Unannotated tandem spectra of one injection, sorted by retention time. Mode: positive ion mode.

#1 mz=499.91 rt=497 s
{"ms2": [[97.93, 15], [106.36, 10], [151.75, 13], [156.34, 22], [156.56, 21], [158.97, 20], [193.00, 13], [226.95, 100], [227.05, 6], [227.20, 6], [227.56, 20], [227.95, 10], [270.64, 24], [294.93, 18], [307.17, 10], [333.15, 12], [362.92, 31], [430.92, 17], [434.25, 16], [434.34, 16], [435.33, 11], [452.07, 17], [456.84, 15], [458.11, 14], [475.39, 8], [476.40, 15], [497.22, 13], [500.26, 10]]}

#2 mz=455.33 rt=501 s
{"ms2": [[75.35, 7], [152.29, 2], [155.82, 1], [224.86, 6], [226.95, 7], [241.45, 4], [253.22, 3], [261.36, 5], [320.87, 5], [369.00, 1], [398.92, 6], [403.00, 5], [406.41, 5], [415.98, 7], [434.58, 8], [435.01, 7], [439.29, 4], [441.60, 4], [442.86, 8], [452.27, 9], [455.13, 7], [455.19, 16], [455.33, 100], [455.52, 3], [455.72, 1]]}

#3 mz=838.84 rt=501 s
{"ms2": [[78.39, 53], [121.36, 36], [158.97, 75], [226.95, 100], [233.07, 41], [277.17, 47], [298.92, 40], [299.21, 36], [404.19, 44], [407.35, 34], [430.91, 29], [430.92, 37], [451.31, 54], [461.33, 35], [498.90, 36], [566.89, 32], [577.26, 34], [612.69, 40], [634.87, 64], [635.88, 38], [639.31, 34], [663.94, 31], [702.86, 60], [708.14, 34], [724.21, 34], [770.86, 80], [798.75, 48], [836.59, 73]]}

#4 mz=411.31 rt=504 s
{"ms2": [[87.42, 31], [139.50, 34], [214.76, 24], [392.39, 29], [401.39, 17], [408.99, 16], [411.21, 27], [411.31, 100], [411.40, 35]]}

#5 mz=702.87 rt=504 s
{"ms2": [[119.77, 21], [158.97, 23], [226.95, 18], [226.97, 24], [289.18, 21], [294.95, 26], [297.17, 18], [299.20, 17], [320.89, 16], [362.88, 26], [362.92, 22], [362.95, 23], [371.25, 20], [430.91, 100], [465.21, 21], [498.89, 61], [498.92, 24], [499.91, 17], [544.35, 19], [566.89, 25], [566.91, 33], [655.04, 21], [664.93, 19], [674.13, 21], [699.22, 19], [700.47, 26], [702.59, 19], [702.96, 21]]}

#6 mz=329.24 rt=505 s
{"ms2": [[103.43, 4], [110.34, 19], [201.70, 12], [208.65, 7], [217.04, 13], [243.92, 8], [262.71, 11], [268.28, 20], [272.84, 18], [285.27, 15], [286.28, 14], [286.30, 19], [303.89, 13], [321.19, 9], [326.62, 9], [328.86, 7], [329.06, 10], [329.18, 16], [329.24, 100]]}

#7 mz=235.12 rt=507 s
{"ms2": [[102.62, 44], [115.66, 36], [210.89, 47], [235.13, 100]]}

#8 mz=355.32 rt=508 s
{"ms2": [[113.08, 35], [145.52, 19], [181.08, 26], [223.24, 36], [272.55, 7], [288.92, 23], [313.15, 22], [313.29, 100], [331.30, 26], [332.29, 31], [353.27, 19], [353.31, 24], [355.25, 30]]}

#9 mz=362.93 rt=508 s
{"ms2": [[158.96, 39], [226.95, 100], [227.96, 24], [228.95, 18], [269.79, 10], [305.17, 14], [319.03, 3], [320.86, 17], [330.49, 3], [359.00, 14], [360.22, 15], [360.31, 13], [361.17, 17], [361.24, 22], [361.35, 26], [363.13, 24], [363.23, 17]]}

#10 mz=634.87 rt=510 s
{"ms2": [[104.08, 20], [126.93, 18], [158.96, 42], [226.95, 31], [227.94, 16], [272.69, 21], [278.17, 16], [283.28, 20], [285.17, 13], [289.13, 14], [295.17, 16], [362.93, 100], [408.02, 16], [429.96, 25], [430.78, 13], [430.92, 34], [431.91, 18], [435.18, 15], [498.90, 32], [502.87, 12], [566.91, 16], [598.92, 14], [631.42, 13], [632.46, 16], [633.02, 13], [633.17, 13], [633.25, 17], [635.17, 19]]}

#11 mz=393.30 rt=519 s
{"ms2": [[96.74, 4], [113.14, 42], [120.37, 12], [144.99, 28], [149.02, 70], [226.96, 28], [229.10, 14], [233.87, 28], [279.15, 43], [318.07, 31], [324.43, 36], [334.21, 27], [351.80, 33], [388.83, 14], [390.34, 22], [391.24, 33], [393.21, 24], [393.30, 100], [393.60, 25]]}

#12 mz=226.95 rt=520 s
{"ms2": [[143.96, 25], [149.13, 25], [158.96, 100], [184.97, 21], [226.97, 12]]}

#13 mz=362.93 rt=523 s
{"ms2": [[101.48, 16], [152.83, 16], [158.97, 35], [161.45, 6], [225.06, 19], [226.95, 100], [261.53, 9], [274.58, 2], [283.55, 16], [297.02, 9], [319.15, 16], [334.70, 2], [338.69, 22], [345.79, 21], [353.89, 22], [360.32, 37], [360.48, 9], [360.52, 7], [361.14, 17], [361.19, 11], [361.33, 11]]}

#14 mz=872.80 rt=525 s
{"ms2": [[123.11, 36], [158.96, 48], [226.96, 61], [262.89, 30], [291.18, 25], [298.81, 28], [309.82, 39], [344.06, 34], [362.93, 32], [363.95, 31], [391.90, 25], [430.91, 100], [566.89, 72], [567.37, 40], [568.90, 32], [601.17, 25], [603.52, 32], [623.43, 34], [634.90, 28], [702.87, 31], [770.84, 30], [770.88, 39], [837.06, 29], [839.44, 25], [852.20, 38], [869.61, 38], [869.72, 36], [873.18, 26]]}

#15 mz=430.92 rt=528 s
{"ms2": [[109.15, 1], [124.87, 6], [142.71, 10], [158.96, 17], [178.87, 5], [179.21, 9], [195.56, 16], [200.11, 5], [206.19, 6], [216.04, 7], [226.95, 100], [227.02, 4], [227.05, 6], [227.34, 9], [227.95, 9], [229.31, 5], [245.10, 5], [294.94, 8], [297.99, 7], [315.52, 1], [320.87, 13], [362.93, 7], [363.92, 9], [389.28, 5], [428.31, 8], [429.33, 9], [431.24, 9]]}

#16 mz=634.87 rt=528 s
{"ms2": [[82.93, 14], [97.26, 15], [117.78, 10], [139.03, 11], [158.97, 12], [180.08, 14], [217.63, 13], [225.86, 10], [226.95, 21], [227.98, 10], [228.96, 10], [281.37, 12], [294.94, 10], [356.35, 12], [362.93, 100], [363.93, 14], [413.09, 12], [430.91, 37], [431.89, 10], [431.92, 19], [432.90, 16], [566.88, 14], [598.41, 16], [631.46, 12], [631.62, 12], [632.46, 12], [632.60, 13], [634.49, 11]]}

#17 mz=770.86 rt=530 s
{"ms2": [[108.56, 17], [124.71, 20], [158.96, 47], [164.36, 15], [180.02, 19], [226.95, 39], [235.12, 19], [317.94, 25], [356.31, 17], [362.92, 23], [363.93, 23], [384.15, 17], [411.50, 25], [430.92, 56], [431.91, 24], [498.91, 100], [541.32, 19], [566.88, 52], [567.89, 17], [589.93, 17], [634.87, 40], [636.83, 19], [697.08, 17], [702.86, 42], [733.97, 28], [767.66, 22], [767.69, 20], [767.86, 17]]}

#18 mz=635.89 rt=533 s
{"ms2": [[75.46, 11], [90.97, 16], [109.97, 18], [113.77, 17], [149.82, 15], [158.96, 63], [189.72, 22], [226.95, 42], [294.93, 14], [299.19, 14], [360.93, 12], [362.49, 11], [362.93, 100], [363.93, 16], [364.91, 15], [383.31, 15], [430.91, 47], [431.92, 12], [498.91, 43], [499.89, 13], [499.93, 12], [502.90, 14], [565.49, 12], [566.86, 16], [566.89, 14], [567.89, 14], [633.41, 14], [633.55, 12]]}

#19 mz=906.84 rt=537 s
{"ms2": [[157.68, 19], [158.96, 47], [178.70, 17], [226.95, 100], [238.15, 19], [303.15, 14], [360.32, 13], [362.93, 16], [420.81, 16], [430.92, 37], [432.92, 14], [493.34, 17], [498.90, 26], [513.36, 14], [566.89, 19], [634.88, 40], [702.86, 42], [709.14, 16], [769.02, 14], [770.85, 24], [771.85, 15], [813.07, 15], [838.83, 16], [849.33, 16], [857.04, 16], [903.74, 14], [904.43, 16], [905.28, 14]]}

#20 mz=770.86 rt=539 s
{"ms2": [[111.41, 19], [120.15, 19], [132.19, 16], [158.96, 50], [226.95, 41], [227.00, 16], [230.95, 21], [250.89, 19], [278.46, 21], [345.91, 16], [362.93, 48], [400.21, 20], [430.91, 34], [468.03, 22], [498.91, 100], [500.92, 21], [517.79, 17], [566.88, 40], [567.90, 37], [634.87, 24], [634.92, 38], [668.37, 16], [674.97, 16], [702.85, 17], [766.50, 22], [767.64, 40], [768.21, 25], [768.86, 24]]}

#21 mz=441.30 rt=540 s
{"ms2": [[226.95, 21], [228.28, 12], [277.32, 2], [289.55, 14], [303.98, 12], [358.13, 17], [371.15, 13], [382.22, 11], [433.16, 19], [439.21, 13], [439.24, 13], [439.29, 19], [439.35, 5], [441.21, 11], [441.30, 100], [441.37, 12]]}

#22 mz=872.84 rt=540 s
{"ms2": [[86.49, 23], [158.96, 33], [211.09, 22], [226.95, 100], [228.95, 20], [256.90, 22], [256.95, 23], [294.95, 30], [362.93, 27], [381.40, 34], [430.89, 42], [447.21, 23], [488.80, 23], [491.34, 40], [498.91, 37], [505.35, 20], [566.88, 26], [567.13, 20], [571.15, 23], [634.87, 22], [661.55, 23], [770.86, 46], [782.75, 26], [801.69, 23], [870.86, 34], [872.64, 30], [872.68, 20], [872.76, 21]]}

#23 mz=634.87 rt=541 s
{"ms2": [[90.97, 17], [158.91, 15], [158.96, 39], [170.33, 14], [226.95, 46], [227.95, 20], [230.93, 15], [241.30, 13], [287.15, 14], [292.49, 20], [362.92, 78], [363.92, 29], [366.45, 13], [430.37, 13], [430.91, 100], [431.91, 27], [432.17, 17], [432.98, 13], [434.78, 12], [438.03, 16], [498.90, 43], [500.91, 13], [566.89, 20], [567.04, 14], [631.44, 17], [631.50, 17], [632.61, 14], [634.54, 13]]}

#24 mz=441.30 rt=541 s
{"ms2": [[229.70, 10], [239.94, 15], [290.51, 4], [306.90, 26], [308.05, 19], [311.15, 14], [371.15, 17], [391.72, 30], [410.75, 22], [436.36, 14], [439.13, 22], [441.23, 16], [441.30, 100], [441.49, 10]]}

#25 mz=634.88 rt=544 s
{"ms2": [[83.43, 19], [90.97, 15], [137.71, 16], [145.98, 13], [158.96, 38], [159.97, 17], [184.88, 18], [190.84, 19], [205.18, 15], [226.95, 37], [227.96, 16], [228.96, 19], [248.17, 22], [248.75, 18], [294.93, 16], [297.19, 15], [362.92, 72], [430.91, 100], [431.91, 21], [498.90, 27], [498.98, 16], [499.91, 17], [540.64, 19], [566.89, 47], [604.33, 19], [632.44, 14], [632.58, 15], [634.94, 22]]}

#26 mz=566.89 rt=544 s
{"ms2": [[90.98, 14], [158.62, 12], [158.96, 46], [172.31, 13], [226.85, 27], [226.95, 97], [227.96, 16], [228.95, 11], [239.16, 14], [241.59, 11], [294.95, 47], [349.74, 12], [362.93, 100], [363.94, 13], [370.81, 11], [430.92, 53], [431.92, 15], [432.91, 25], [447.27, 11], [466.80, 18], [468.91, 13], [498.91, 23], [499.91, 16], [533.07, 11], [563.46, 12], [565.33, 16], [566.52, 16], [566.91, 12]]}

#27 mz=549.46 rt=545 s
{"ms2": [[84.49, 19], [135.18, 26], [162.01, 34], [163.29, 23], [180.98, 17], [233.22, 17], [243.95, 26], [261.02, 23], [277.23, 28], [295.24, 15], [296.33, 25], [307.27, 37], [320.85, 23], [434.91, 26], [465.24, 17], [495.31, 17], [499.25, 16], [500.29, 16], [512.26, 23], [517.29, 34], [527.94, 25], [532.35, 23], [546.39, 37], [546.46, 31], [547.30, 40], [547.37, 22], [547.51, 17], [549.47, 100]]}

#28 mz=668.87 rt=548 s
{"ms2": [[90.98, 27], [158.97, 70], [226.89, 38], [226.95, 100], [251.12, 27], [312.00, 22], [329.24, 26], [337.29, 26], [360.64, 20], [361.32, 22], [362.92, 52], [363.10, 21], [413.50, 32], [430.92, 57], [438.18, 20], [465.21, 33], [498.90, 27], [566.88, 61], [598.46, 24], [634.88, 24], [637.19, 27], [665.80, 31], [665.95, 45], [666.45, 22], [666.56, 27], [666.88, 21], [667.17, 33], [668.61, 22]]}

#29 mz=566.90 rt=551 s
{"ms2": [[84.18, 7], [90.98, 11], [107.69, 9], [155.23, 7], [158.97, 21], [200.09, 10], [225.12, 11], [226.72, 7], [226.95, 32], [227.97, 8], [294.93, 22], [311.35, 10], [362.70, 8], [362.92, 100], [363.93, 12], [408.10, 10], [430.86, 7], [430.91, 39], [457.74, 7], [498.91, 15], [531.38, 7], [548.12, 7], [563.46, 7], [564.46, 8], [565.36, 7], [566.50, 7], [566.86, 14], [567.05, 13]]}

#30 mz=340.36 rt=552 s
{"ms2": [[173.00, 25], [173.30, 26], [180.24, 3], [239.60, 17], [254.95, 17], [267.58, 18], [304.30, 16], [321.30, 13], [338.17, 22], [338.35, 30], [340.18, 24], [340.36, 100], [340.45, 10], [340.62, 10]]}

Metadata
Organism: Homo sapiens
Acquired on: maXis
Study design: Skin swab samples were collected from 17 facial spots of one volunteer every day for 10 days to map the skin surface chemistry over time. Beauty products used by the subject were also analysed to relate skin molecules to product exposure.
Preparation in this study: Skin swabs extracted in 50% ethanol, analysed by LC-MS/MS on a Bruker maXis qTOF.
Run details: material: facial skin swab; time: day 10
Dataset: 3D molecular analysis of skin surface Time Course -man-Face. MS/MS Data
